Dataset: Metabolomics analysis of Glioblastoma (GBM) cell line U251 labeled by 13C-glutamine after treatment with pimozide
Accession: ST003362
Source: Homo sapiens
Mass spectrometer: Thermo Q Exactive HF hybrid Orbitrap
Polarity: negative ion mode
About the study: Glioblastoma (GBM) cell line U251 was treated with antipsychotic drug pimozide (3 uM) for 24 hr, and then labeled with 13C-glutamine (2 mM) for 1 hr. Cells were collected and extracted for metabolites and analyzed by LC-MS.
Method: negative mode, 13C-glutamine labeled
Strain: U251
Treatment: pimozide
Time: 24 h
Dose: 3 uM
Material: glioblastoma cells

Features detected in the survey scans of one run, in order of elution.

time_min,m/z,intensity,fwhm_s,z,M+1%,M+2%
1.21,265.995,4.5e5,5,-,-,-
1.21,247.040,4.5e5,3,-,-,-
1.21,119.947,4.2e5,5,-,-,-
1.21,386.715,3.7e5,2,-,-,-
1.21,208.084,2.9e5,1,-,-,-
1.21,168.858,2.9e5,5,-,-,-
1.21,334.055,2.8e5,1,-,-,-
1.21,386.762,2.7e5,1,-,-,-
1.21,491.064,2.7e5,2,-,-,-
1.21,185.022,9.0e5,5,-,-,-
1.21,206.967,3.0e5,3,-,-,-
1.22,332.058,6.2e5,2,1,25,-
1.22,282.065,3.3e5,2,-,-,-
1.22,342.733,2.9e5,4,-,-,-
1.22,275.017,1.1e6,22,-,-,-
1.22,216.928,7.7e5,10,-,-,-
1.22,196.028,5.9e5,2,-,-,-
1.22,535.036,4.4e5,2,-,-,-
1.22,170.871,3.5e5,2,-,-,-
1.22,418.111,2.1e5,2,-,-,-
1.23,200.805,6.0e5,5,-,-,-
1.23,388.759,4.2e5,4,-,-,-
1.23,330.753,3.1e5,3,-,-,-
1.23,445.052,5.9e5,2,-,-,-
1.23,321.130,2.4e5,1,-,-,-
1.23,162.978,2.3e5,1,-,-,-
1.23,332.845,2.8e5,2,-,-,-
1.24,277.051,2.7e5,2,-,-,-
1.24,331.955,2.0e5,2,-,-,-
1.24,111.020,6.8e5,4,-,-,-
1.24,536.068,5.8e5,2,-,-,-
1.24,317.110,5.1e5,3,-,-,-
1.24,411.896,4.7e5,1,-,-,-
1.24,413.940,4.3e5,2,-,-,-
1.24,360.970,3.2e5,4,-,-,-
1.24,471.897,2.4e5,1,-,-,-
1.24,367.914,2.4e5,1,-,-,-
1.24,409.899,6.8e5,2,-,-,-
1.24,252.054,6.5e5,2,-,-,-
1.24,391.958,6.4e5,2,-,-,-
1.24,329.959,6.0e5,2,-,-,-
1.24,343.091,5.2e5,3,-,-,-
1.24,369.976,4.9e5,2,-,-,-
1.24,467.857,2.8e5,1,-,-,-
1.24,469.854,2.7e5,2,-,-,-
1.24,283.054,2.3e5,1,-,-,-
1.25,343.995,3.2e5,2,-,-,-
1.25,98.025,2.7e5,1,-,-,-
1.25,218.874,2.2e5,1,-,-,-
1.25,128.878,2.1e5,3,-,-,-
1.25,205.840,6.4e5,3,-,-,-
1.25,207.837,5.4e5,3,-,-,-
1.25,125.873,3.3e5,3,-,-,-
1.25,127.870,2.6e5,1,-,-,-
1.25,104.954,1.7e6,6,-,-,-
1.25,189.088,3.6e5,3,-,-,-
1.25,266.088,2.8e5,2,-,-,-
1.26,75.009,1.4e6,4,-,-,-
1.26,164.957,3.8e5,4,-,-,-
1.26,260.062,2.3e5,2,-,-,-
1.26,343.909,2.5e5,1,-,-,-
1.26,305.935,4.9e5,2,-,-,-
1.26,341.912,4.8e5,1,-,-,-
1.26,303.938,4.4e5,2,-,-,-
1.26,343.956,3.4e5,2,-,-,-
1.26,339.914,3.2e5,1,-,-,-
1.26,401.914,2.3e5,1,-,-,-
1.27,245.979,9.9e5,2,-,-,-
1.27,283.953,6.7e5,2,-,-,-
1.27,247.976,6.6e5,2,-,-,-
1.27,299.927,1.8e5,1,-,-,-
1.27,475.025,3.9e5,1,-,-,-
1.27,472.980,3.8e5,1,-,-,-
1.27,89.044,3.3e5,1,-,-,-
1.27,399.056,3.2e5,2,-,-,-
1.27,307.979,3.2e5,1,-,-,-
1.27,417.067,2.8e5,1,-,-,-
1.27,345.953,2.7e5,2,-,-,-
1.27,283.078,2.6e5,2,-,-,-
1.27,285.950,2.4e5,1,-,-,-
1.27,486.136,2.0e5,1,-,-,-
1.27,278.088,1.8e5,3,-,-,-
1.27,474.979,1.8e5,1,-,-,-
1.27,413.025,9.4e5,1,-,-,-
1.27,415.022,8.8e5,1,-,-,-
1.27,119.073,8.3e5,2,-,-,-
1.27,281.956,6.9e5,2,-,-,-
1.27,470.983,3.5e5,1,-,-,-
1.27,285.997,3.4e5,1,-,-,-
1.27,250.021,3.3e5,2,-,-,-
1.27,223.997,3.3e5,1,-,-,-
1.27,546.092,3.1e5,1,-,-,-
1.27,359.108,3.0e5,1,-,-,-
1.27,544.094,2.9e5,1,-,-,-
1.27,417.019,2.8e5,1,-,-,-
1.27,477.023,2.7e5,1,-,-,-
1.27,359.061,2.3e5,1,-,-,-
1.27,239.928,1.9e5,1,-,-,-
1.27,548.136,1.8e5,1,-,-,-
1.27,238.094,1.8e5,1,-,-,-
